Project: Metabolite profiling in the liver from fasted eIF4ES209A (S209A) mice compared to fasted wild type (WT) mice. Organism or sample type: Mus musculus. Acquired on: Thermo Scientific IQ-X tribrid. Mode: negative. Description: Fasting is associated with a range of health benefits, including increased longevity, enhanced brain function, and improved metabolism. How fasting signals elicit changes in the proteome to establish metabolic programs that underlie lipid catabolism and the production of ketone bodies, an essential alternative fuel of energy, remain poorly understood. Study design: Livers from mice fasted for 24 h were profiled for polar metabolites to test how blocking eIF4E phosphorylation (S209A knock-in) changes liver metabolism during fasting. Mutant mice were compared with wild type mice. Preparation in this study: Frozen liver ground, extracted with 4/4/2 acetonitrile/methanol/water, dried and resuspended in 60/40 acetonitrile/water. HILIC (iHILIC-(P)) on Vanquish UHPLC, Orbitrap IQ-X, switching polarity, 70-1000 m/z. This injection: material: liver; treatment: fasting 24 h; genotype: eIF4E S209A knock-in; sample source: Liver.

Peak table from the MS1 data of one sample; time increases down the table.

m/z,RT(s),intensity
136.962,635,1.4e4
229.072,635,1.1e4
386.033,635,1.1e4
220.147,635,8.5e3
328.058,635,8.2e3
96.009,637,5.6e4
184.061,637,1.8e4
96.972,637,1.3e4
189.004,637,8.3e3
238.910,637,8.3e3
113.061,637,7.7e3
298.033,639,1.8e4
103.040,640,1.0e5
240.871,640,2.6e4
73.029,640,2.6e4
162.893,640,2.4e4
160.893,640,1.8e4
234.872,640,1.7e4
171.066,640,1.2e4
164.895,640,9.6e3
144.030,640,8.8e3
237.871,642,2.1e4
238.870,642,1.8e4
159.894,642,1.6e4
156.895,642,1.4e4
242.873,642,1.1e4
236.870,642,1.1e4
308.057,642,1.1e4
161.894,642,1.0e4
239.871,642,1.0e4
338.988,642,9.8e3
158.893,642,9.4e3
78.959,643,1.1e5
105.936,643,3.6e4
153.067,643,1.1e4
241.012,643,7.9e3
121.029,646,1.1e5
264.952,646,2.4e4
247.046,646,9.1e3
91.024,646,8.9e3
157.050,648,2.5e4
210.540,648,8.4e3
422.087,650,9.1e4
253.038,650,8.4e4
91.030,650,5.6e4
283.049,650,1.9e4
638.030,650,1.7e4
159.066,650,1.1e4
444.069,650,8.3e3
462.066,651,5.3e4
166.022,651,2.5e4
96.972,651,1.2e4
318.511,651,1.0e4
128.072,651,9.3e3
484.048,651,8.6e3
230.530,653,7.4e4
112.986,654,5.3e4
237.099,654,1.5e4
135.895,654,7.8e3
134.895,656,6.9e4
136.892,656,2.2e4
114.934,656,1.9e4
85.004,656,1.6e4
216.928,656,9.2e3
194.906,658,9.8e4
100.986,658,6.1e4
117.929,658,4.4e4
579.026,659,4.8e4
195.906,659,1.6e4
122.033,659,1.0e4
155.035,661,9.0e3
916.211,662,2.4e4
114.902,662,2.0e4
83.014,662,1.4e4
457.602,662,1.3e4
182.046,662,9.3e3
116.035,664,3.1e4
173.045,665,1.6e4
189.124,665,1.5e4
521.983,667,4.4e4
187.061,667,1.1e4
172.958,667,7.6e3
251.041,667,7.5e3
543.952,669,1.7e4
99.009,669,1.5e4
285.154,669,1.0e4
160.061,670,9.8e3
76.970,672,1.6e4
158.993,672,8.7e3
213.077,675,8.3e3
168.050,675,8.0e3
269.212,681,8.8e3
146.025,683,1.3e4
238.108,685,3.0e4
238.128,685,1.5e4
159.114,685,1.3e4
123.902,686,6.0e4
254.981,686,1.2e4
118.951,688,1.5e4
96.009,689,6.0e4
112.052,689,3.2e4
225.007,691,2.1e4
91.030,692,5.6e4
107.934,692,1.7e4
285.134,692,1.1e4
199.061,692,1.0e4
132.868,692,7.7e3
224.916,694,7.8e3
185.112,696,1.4e4
91.024,696,1.4e4
156.066,696,1.0e4
212.075,697,3.9e4
158.944,697,1.3e4
95.980,697,8.1e3
97.029,699,1.5e4
167.057,700,8.7e3
99.009,702,1.4e4
287.172,702,1.2e4
214.119,702,1.1e4
230.151,702,9.8e3
158.082,702,9.6e3
342.143,702,8.6e3
244.166,703,9.3e4
306.167,703,4.2e4
112.937,703,3.2e4
201.088,703,2.8e4
229.143,703,1.8e4
157.098,703,8.0e3
248.973,705,4.1e4
130.051,705,2.1e4
126.031,707,9.5e3
93.019,708,1.6e4
185.082,708,1.1e4
82.030,711,3.2e4
114.936,713,1.2e4
283.264,714,2.7e4
372.013,714,1.9e4
745.034,714,1.3e4
254.981,714,1.2e4
111.020,716,6.2e4
323.146,716,2.5e4
157.087,716,1.0e4
124.007,718,4.9e4
118.051,718,2.4e4
154.062,718,1.7e4
185.045,718,9.3e3
211.061,718,8.1e3
195.051,719,8.7e4
313.185,719,4.8e4
170.997,719,3.1e4
309.170,719,2.0e4
135.030,719,1.8e4
170.082,719,1.3e4
203.088,719,1.3e4
149.045,719,1.1e4
287.039,719,7.9e3
356.186,719,7.7e3
237.124,721,1.0e5
224.165,721,9.9e4
169.098,721,9.1e4
308.186,721,2.6e4
185.090,721,2.1e4
265.057,721,2.0e4
327.181,721,1.9e4
230.075,721,1.6e4
115.921,721,1.6e4
100.933,721,1.5e4
146.966,721,1.3e4
326.197,721,1.2e4
219.066,721,9.4e3
146.095,721,8.4e3
212.093,721,8.2e3
239.140,726,4.1e4
293.176,726,1.2e4
224.129,726,7.7e3
143.071,727,1.3e4
166.957,727,8.4e3
93.034,732,3.0e4
162.982,732,1.0e4
241.072,734,9.3e3
279.233,735,2.5e4
505.979,735,1.4e4
256.236,737,2.3e4
157.123,737,2.0e4
281.248,737,1.8e4
317.874,737,1.3e4
140.965,737,8.2e3
90.971,738,4.3e4
142.051,738,3.3e4
235.170,738,2.3e4
119.035,738,1.9e4
205.160,738,1.2e4
180.958,738,8.6e3
99.009,740,1.4e4
171.103,740,1.1e4
253.217,740,1.0e4
206.047,740,8.2e3
98.967,742,3.1e4
123.045,742,1.5e4
111.020,743,6.1e4
